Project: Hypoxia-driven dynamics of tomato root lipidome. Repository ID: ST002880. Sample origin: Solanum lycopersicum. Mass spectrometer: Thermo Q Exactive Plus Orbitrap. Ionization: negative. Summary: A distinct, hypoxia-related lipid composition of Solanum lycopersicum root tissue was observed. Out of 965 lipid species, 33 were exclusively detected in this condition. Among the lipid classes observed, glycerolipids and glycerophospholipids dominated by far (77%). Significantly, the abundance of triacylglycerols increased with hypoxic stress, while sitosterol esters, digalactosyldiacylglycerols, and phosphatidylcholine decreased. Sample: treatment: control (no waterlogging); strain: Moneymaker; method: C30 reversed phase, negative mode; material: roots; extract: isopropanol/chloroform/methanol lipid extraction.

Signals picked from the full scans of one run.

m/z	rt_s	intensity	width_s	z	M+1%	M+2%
179.892	438	7.0e4	22	-	-	-
115.915	439	1.8e5	27	-	-	-
566.347	439	1.2e5	10	-	-	-
335.912	439	1.2e5	36	1	27	-
144.917	439	1.1e5	52	-	-	-
144.979	439	1.0e5	36	-	-	-
508.341	441	2.8e5	14	1	34	-
116.887	441	5.8e4	13	-	-	-
130.928	446	4.1e5	9	-	-	-
627.412	446	5.6e4	16	-	-	-
277.899	446	5.4e4	111	-	-	-
102.931	447	2.4e5	121	-	-	-
115.915	447	1.8e5	32	-	-	-
414.172	447	1.0e5	16	-	-	-
112.997	449	7.5e4	9	-	-	-
525.380	449	6.4e4	21	-	-	-
112.980	450	1.7e5	27	-	-	-
116.924	452	1.2e5	100	-	-	-
465.305	455	1.7e5	10	-	-	-
113.988	457	5.0e5	119	-	-	-
201.858	457	4.9e5	369	-	-	-
115.915	457	1.9e5	51	-	-	-
309.207	457	1.8e5	10	-	-	-
112.945	457	1.6e5	27	-	-	-
369.174	457	8.3e4	17	-	-	-
115.941	457	8.1e4	85	-	-	-
383.260	457	6.5e4	32	1	34	-
256.906	458	4.1e5	420	-	-	-
198.864	458	2.5e5	347	-	-	-
115.916	458	1.6e5	27	-	-	-
112.981	458	1.4e5	59	-	-	-
158.968	458	1.4e5	21	-	-	-
158.909	458	1.3e5	22	-	-	-
158.969	458	1.0e5	17	-	-	-
403.307	458	9.3e4	11	-	-	-
116.886	458	9.2e4	38	-	-	-
116.969	458	8.1e4	14	-	-	-
307.904	458	7.1e4	37	-	-	-
274.896	460	2.0e5	152	-	-	-
159.041	460	9.5e4	17	-	-	-
113.024	460	5.5e4	14	-	-	-
371.886	466	9.1e4	33	-	-	-
341.270	466	7.0e4	11	-	-	-
111.007	468	5.5e4	14	-	-	-
513.380	470	8.7e4	22	-	-	-
605.406	471	3.1e5	8	1	31	-
561.380	471	2.0e5	11	1	51	-
641.428	471	1.3e5	13	1	40	-
607.386	471	5.6e4	9	-	-	-
249.978	473	1.8e5	38	-	-	-
215.868	473	7.4e4	8	-	-	-
319.817	473	7.4e4	6	-	-	-
642.347	473	6.6e4	14	-	-	-
321.814	473	6.5e4	11	-	-	-
225.897	473	6.3e4	17	-	-	-
112.998	476	6.8e4	8	-	-	-
218.849	479	6.2e4	21	-	-	-
335.912	481	1.3e5	67	1	24	-
605.406	485	3.0e5	18	-	-	-
134.921	485	2.6e5	57	-	-	-
210.916	485	1.7e5	128	-	-	-
144.917	485	1.2e5	43	-	-	-
158.968	485	1.0e5	60	-	-	-
115.961	487	1.6e5	22	-	-	-
116.969	487	8.3e4	19	-	-	-
204.940	487	6.2e4	57	-	-	-
193.931	489	7.9e4	29	-	-	-
159.041	489	7.4e4	18	-	-	-
610.409	490	7.8e4	10	1	56	-
130.928	492	4.3e5	49	-	-	-
627.448	492	8.9e4	10	-	-	-
134.921	493	2.1e5	8	-	-	-
115.959	493	2.0e5	38	-	-	-
116.968	493	1.1e5	38	-	-	-
100.925	495	6.2e5	35	-	-	-
213.910	495	3.2e5	209	-	-	-
160.917	495	2.8e5	330	-	-	-
606.410	495	1.1e5	18	-	-	-
144.979	495	1.1e5	94	-	-	-
132.927	495	6.1e4	56	-	-	-
655.443	497	4.0e5	8	1	40	14
112.981	497	1.1e5	44	-	-	-
144.917	497	1.1e5	64	-	-	-
144.917	497	1.1e5	40	-	-	-
115.879	498	1.7e5	52	-	-	-
499.364	498	5.6e4	16	-	-	-
580.362	501	5.7e5	11	1	25	-
228.906	501	1.2e5	79	-	-	-
117.054	501	7.9e4	29	-	-	-
707.405	501	7.1e4	21	-	-	-
527.396	501	5.9e4	19	-	-	-
144.867	503	9.9e4	36	-	-	-
522.357	504	2.8e5	10	1	31	-
115.960	504	1.7e5	13	-	-	-
161.918	504	5.4e4	67	-	-	-
148.938	508	1.2e5	127	-	-	-
115.941	508	1.1e5	75	-	-	-
734.477	508	6.5e4	8	1	40	-
112.945	509	1.2e5	27	-	-	-
513.380	509	1.1e5	18	-	-	-
116.886	509	8.9e4	52	-	-	-
923.506	509	8.2e4	10	1	49	-
115.915	512	2.1e5	41	-	-	-
193.932	512	5.4e4	19	-	-	-
840.540	514	6.5e4	27	-	-	-
199.169	516	1.1e5	10	-	-	-
484.401	516	7.4e4	6	-	-	-
642.389	516	5.6e4	5	-	-	-
641.464	517	1.6e5	8	-	-	-
729.178	517	8.1e4	6	-	-	-
100.925	519	5.5e5	21	-	-	-
115.915	520	1.7e5	24	-	-	-
159.982	522	7.4e4	120	-	-	-
164.895	525	7.1e4	21	-	-	-
399.348	528	1.6e5	8	1	39	-
695.474	528	7.2e4	6	-	-	-
242.906	530	1.3e5	194	-	-	-
113.023	532	2.5e5	19	-	-	-
112.988	532	1.9e5	261	-	-	-
330.857	532	1.5e5	53	-	-	-
112.988	532	1.2e5	144	-	-	-
116.968	532	9.1e4	27	-	-	-
248.960	532	9.0e4	16	-	-	-
158.990	532	5.9e4	24	-	-	-
496.175	532	5.5e4	10	-	-	-
335.856	533	1.1e5	30	-	-	-
401.881	533	9.6e4	37	-	-	-
115.915	535	1.8e5	22	-	-	-
112.980	535	1.7e5	24	-	-	-
267.160	535	6.2e4	48	-	-	-
151.039	535	5.9e4	37	-	-	-
226.978	536	4.0e5	126	-	-	-
542.165	536	1.6e5	13	1	40	-
567.830	536	7.6e4	24	-	-	-
112.998	536	5.9e4	29	-	-	-
383.190	538	5.4e5	14	1	17	-
100.925	538	5.1e5	17	-	-	-
428.187	538	4.6e5	16	1	29	-
260.899	538	2.5e5	248	-	-	-
336.856	538	2.4e5	127	-	-	-
593.406	538	2.3e5	8	1	40	-
112.945	538	1.5e5	30	-	-	-
333.856	538	1.5e5	89	-	-	-
202.857	538	1.4e5	65	-	-	-
329.270	538	1.2e5	13	-	-	-
338.858	538	1.0e5	80	-	-	-
332.855	538	9.6e4	26	-	-	-
152.034	538	8.6e4	56	-	-	-
112.990	538	7.2e4	92	-	-	-
399.184	538	6.9e4	16	-	-	-
280.898	538	6.7e4	14	-	-	-
119.933	538	5.9e4	21	-	-	-
134.921	539	2.5e5	86	-	-	-
115.879	539	1.8e5	29	-	-	-
283.264	539	1.7e5	11	-	-	-
334.855	539	1.6e5	88	-	-	-
144.959	539	1.0e5	35	-	-	-
159.040	541	1.4e5	35	-	-	-
113.024	541	9.5e4	11	-	-	-
644.181	541	8.1e4	21	-	-	-
329.902	541	5.6e4	21	-	-	-
527.396	544	3.3e5	17	1	31	-
340.237	544	2.1e5	21	-	-	-
115.915	547	1.8e5	43	-	-	-
158.968	547	1.7e5	30	-	-	-
112.980	547	1.5e5	46	-	-	-
100.929	547	5.7e4	37	-	-	-
619.422	551	4.0e5	18	1	38	-
624.425	551	2.1e5	19	1	38	-
113.023	551	2.1e5	13	-	-	-
683.474	551	1.4e5	19	1	61	-
261.914	551	9.5e4	104	-	-	-
115.960	552	1.7e5	30	-	-	-
101.940	552	1.7e5	6	-	-	-
399.348	552	1.5e5	8	-	-	-
100.945	552	5.4e4	32	-	-	-
159.038	554	9.6e4	19	-	-	-
193.027	554	6.8e4	21	-	-	-
837.483	555	3.0e5	6	1	48	-
653.464	555	6.3e4	19	1	40	-
112.998	555	6.0e4	22	-	-	-
853.488	559	4.9e5	8	1	52	13
304.899	559	1.9e5	32	-	-	-
415.882	559	8.5e4	29	-	-	-
594.378	560	4.2e5	13	1	32	9
257.909	560	1.8e5	30	-	-	-
419.876	560	7.9e4	22	-	-	-
490.786	560	6.3e4	16	-	-	-
128.958	562	5.8e4	35	-	-	-
358.826	562	5.4e4	11	-	-	-
193.038	563	1.0e5	105	-	-	-
401.881	563	7.1e4	29	-	-	-
332.827	563	5.6e4	27	-	-	-
112.980	565	1.6e5	43	-	-	-
116.924	565	1.2e5	59	-	-	-
633.437	565	8.7e4	8	1	36	-
789.480	567	1.6e5	14	1	56	-
116.969	567	8.6e4	11	-	-	-
158.969	568	1.2e5	29	-	-	-
144.917	568	1.0e5	33	-	-	-
588.431	570	1.7e5	10	1	25	-
669.459	570	1.3e5	16	1	40	-
299.776	570	7.5e4	29	-	-	-
608.394	570	7.4e4	16	-	-	-
112.998	570	5.6e4	13	-	-	-
417.876	571	4.9e5	29	1	40	-
113.023	571	2.4e5	6	-	-	-
197.856	571	9.9e4	32	-	-	-
293.870	571	8.4e4	29	-	-	-
159.982	571	7.5e4	27	-	-	-
116.887	571	6.2e4	13	-	-	-
371.886	571	5.7e4	25	-	-	-
697.490	573	1.8e5	13	1	37	-
144.867	573	6.3e4	13	-	-	-
114.989	575	1.3e5	142	-	-	-
335.913	575	7.6e4	32	-	-	-
112.997	575	5.4e4	25	-	-	-
607.422	578	2.0e5	13	1	45	-
244.849	578	1.3e5	41	-	-	-
176.912	578	1.1e5	25	-	-	-
113.023	579	2.4e5	8	-	-	-
115.960	579	1.7e5	8	-	-	-
159.040	579	1.2e5	8	-	-	-
144.066	579	9.0e4	67	-	-	-
144.980	579	8.8e4	32	-	-	-
517.390	579	8.6e4	16	-	-	-
113.988	581	5.9e5	121	-	-	-
115.878	581	1.7e5	16	-	-	-
158.892	581	6.4e4	32	-	-	-
115.926	581	5.4e4	30	-	-	-
100.925	583	6.2e5	16	-	-	-
130.928	583	4.6e5	94	-	-	-
765.472	584	1.3e5	8	1	40	-
144.866	584	1.0e5	76	-	-	-
116.886	584	1.0e5	33	-	-	-
159.893	584	9.6e4	149	-	-	-
407.169	584	7.5e4	16	-	-	-
159.982	584	7.4e4	33	-	-	-
111.007	584	5.4e4	46	-	-	-
115.959	586	1.8e5	30	1	13	-
158.968	586	1.8e5	24	-	-	-
762.472	586	1.5e5	16	1	56	-
159.038	586	1.3e5	21	-	-	-
144.916	586	1.0e5	38	-	-	-
115.916	587	2.0e5	48	-	-	-
803.197	587	1.5e5	21	-	-	-
116.924	587	1.5e5	25	-	-	-
127.039	587	8.1e4	174	-	-	-
100.925	589	6.2e5	11	-	-	-
117.924	589	2.4e5	49	-	-	-
115.915	589	2.0e5	16	-	-	-
101.923	589	1.9e5	175	-	-	-
796.514	589	1.2e5	17	-	-	-
429.295	589	8.7e4	11	-	-	-
112.998	589	5.4e4	21	-	-	-
619.422	590	3.5e5	16	1	51	11
113.024	590	1.2e5	21	-	-	-
144.867	590	7.6e4	21	-	-	-
683.475	592	2.7e5	8	-	-	-
137.023	592	1.6e5	105	-	-	-
159.040	592	1.3e5	30	-	-	-
160.990	592	1.1e5	145	-	-	-
132.973	592	5.7e4	49	-	-	-
101.940	594	1.7e5	56	-	-	-
158.968	594	1.7e5	24	-	-	-
797.517	594	8.7e4	17	-	-	-
132.927	594	5.3e4	30	-	-	-
115.879	595	1.9e5	27	-	-	-
384.263	595	5.5e4	17	-	-	-
100.899	595	5.3e4	33	-	-	-
134.921	598	2.7e5	78	-	-	-
157.900	598	1.6e5	88	-	-	-
804.198	598	1.2e5	6	1	67	-
871.184	598	6.0e4	6	1	45	-
634.441	598	5.7e4	11	-	-	-
112.946	600	1.6e5	32	-	-	-
115.941	602	9.0e4	33	-	-	-
116.969	602	8.1e4	21	-	-	-
306.907	602	5.8e4	81	-	-	-
633.438	603	1.8e5	11	-	-	-
115.915	603	1.5e5	22	-	-	-
112.981	606	1.8e5	49	-	-	-
638.441	606	1.3e5	16	1	37	-
597.189	606	9.1e4	20	1	46	-
114.989	608	1.2e5	95	-	-	-
708.462	608	9.1e4	17	1	31	-
109.178	610	8.5e4	6	-	-	-
109.066	611	1.4e5	9	-	-	-
437.206	611	6.7e4	25	-	-	-
112.998	611	6.3e4	11	-	-	-
669.495	611	5.5e4	13	1	55	-
730.512	611	5.4e4	17	1	59	-
839.499	613	3.3e5	8	1	52	18
829.488	613	9.6e4	11	-	-	-
697.490	614	3.2e5	15	1	44	17
199.170	614	6.1e4	12	-	-	-
817.488	616	2.8e5	9	1	45	15
670.421	616	8.0e4	14	1	52	-
109.178	616	7.7e4	7	-	-	-
112.981	617	1.6e5	11	-	-	-
227.201	617	9.9e4	14	-	-	-
512.433	617	6.8e4	14	1	40	-
691.435	618	3.1e5	31	-	-	-
608.394	618	2.6e5	13	1	36	9
383.259	618	1.8e5	20	-	-	-
100.925	620	4.4e5	11	-	-	-
109.066	620	2.0e5	8	-	-	-
130.928	622	3.4e5	6	-	-	-
148.938	622	9.9e4	36	-	-	-
387.291	622	5.9e4	12	-	-	-
692.438	623	1.3e5	33	-	-	-
187.888	623	8.3e4	36	-	-	-
838.433	623	6.8e4	15	1	39	-
332.855	625	9.6e4	38	-	-	-
184.889	625	8.3e4	30	-	-	-
189.888	625	6.4e4	14	-	-	-
621.438	626	4.0e5	14	1	45	-
136.890	626	2.7e5	53	-	-	-
219.878	626	2.4e5	16	-	-	-
806.498	626	2.3e5	17	1	51	-
220.877	626	2.2e5	40	-	-	-
260.899	626	2.0e5	50	-	-	-
333.856	626	2.0e5	19	-	-	-
216.879	626	2.0e5	27	-	-	-
334.855	626	1.9e5	50	-	-	-
190.888	626	1.4e5	25	-	-	-
338.858	626	1.2e5	14	-	-	-
221.878	626	1.2e5	25	-	-	-
218.878	626	1.2e5	21	-	-	-
335.856	626	1.2e5	51	-	-	-
242.906	626	1.2e5	51	-	-	-
135.894	626	1.1e5	16	-	-	-
780.483	626	9.3e4	11	1	59	-
132.899	626	6.5e4	14	-	-	-
112.998	626	6.1e4	22	-	-	-
256.906	628	3.4e5	51	-	-	-
222.878	628	3.2e5	40	-	-	-
336.856	628	2.5e5	50	-	-	-
157.900	628	1.7e5	51	-	-	-
330.857	628	1.5e5	48	-	-	-
224.880	628	1.2e5	32	-	-	-
112.980	628	1.2e5	11	-	-	-
113.024	630	1.1e5	24	-	-	-
188.887	630	8.2e4	103	-	-	-
193.931	631	7.0e4	58	-	-	-
100.925	633	5.2e5	10	-	-	-
176.912	633	2.1e5	6	-	-	-
115.915	633	1.6e5	27	-	-	-
112.980	633	1.6e5	22	-	-	-
156.894	633	9.6e4	65	-	-	-
574.451	633	8.4e4	11	-	-	-
144.917	634	8.7e4	22	-	-	-
164.895	634	8.3e4	22	-	-	-
483.196	634	5.3e4	13	-	-	-
810.530	636	1.9e5	13	1	48	16
583.137	636	7.0e4	40	-	-	-
591.430	636	5.8e4	8	-	-	-
643.179	638	2.6e5	25	1	45	20
789.516	638	2.0e5	8	1	43	-
597.189	638	1.8e5	11	1	40	-
115.878	638	1.4e5	27	1	15	-
629.127	638	1.2e5	16	1	52	29
551.199	638	6.9e4	11	-	-	-
204.882	638	6.0e4	11	-	-	-
130.928	639	4.1e5	46	-	-	-
843.503	639	7.7e4	10	1	53	-
206.883	639	6.0e4	45	-	-	-
113.023	641	2.3e5	11	-	-	-
115.961	641	1.6e5	16	-	-	-
784.514	641	9.0e4	21	1	53	-
197.856	641	8.9e4	35	-	-	-
100.925	642	5.9e5	11	-	-	-
772.514	642	3.5e5	16	1	41	-
805.487	644	1.6e5	8	-	-	-
729.472	644	1.5e5	11	1	40	-
767.488	646	5.2e5	10	1	48	14
115.915	646	1.8e5	35	-	-	-
112.945	646	1.7e5	8	-	-	-
115.879	646	1.7e5	14	-	-	-
228.906	646	1.1e5	53	-	-	-
158.909	646	1.1e5	19	-	-	-
144.917	646	1.0e5	37	-	-	-
116.886	646	9.6e4	16	-	-	-
335.912	646	6.7e4	30	-	-	-
427.379	646	5.7e4	11	-	-	-
118.926	647	4.3e5	45	-	-	-
201.858	647	3.9e5	51	-	-	-
198.864	647	2.0e5	50	-	-	-
146.930	647	9.2e4	38	-	-	-
417.876	649	3.8e5	42	1	35	-
304.899	649	1.3e5	48	-	-	-
257.908	649	1.3e5	48	-	-	-
160.935	650	1.3e5	48	-	-	-
332.827	650	5.7e4	42	-	-	-
618.478	652	1.7e5	21	-	-	-
303.899	654	6.4e5	50	-	-	-
213.910	654	2.9e5	51	-	-	-
778.503	654	2.9e5	16	1	45	17
115.960	654	1.7e5	11	-	-	-
210.916	654	1.6e5	51	-	-	-
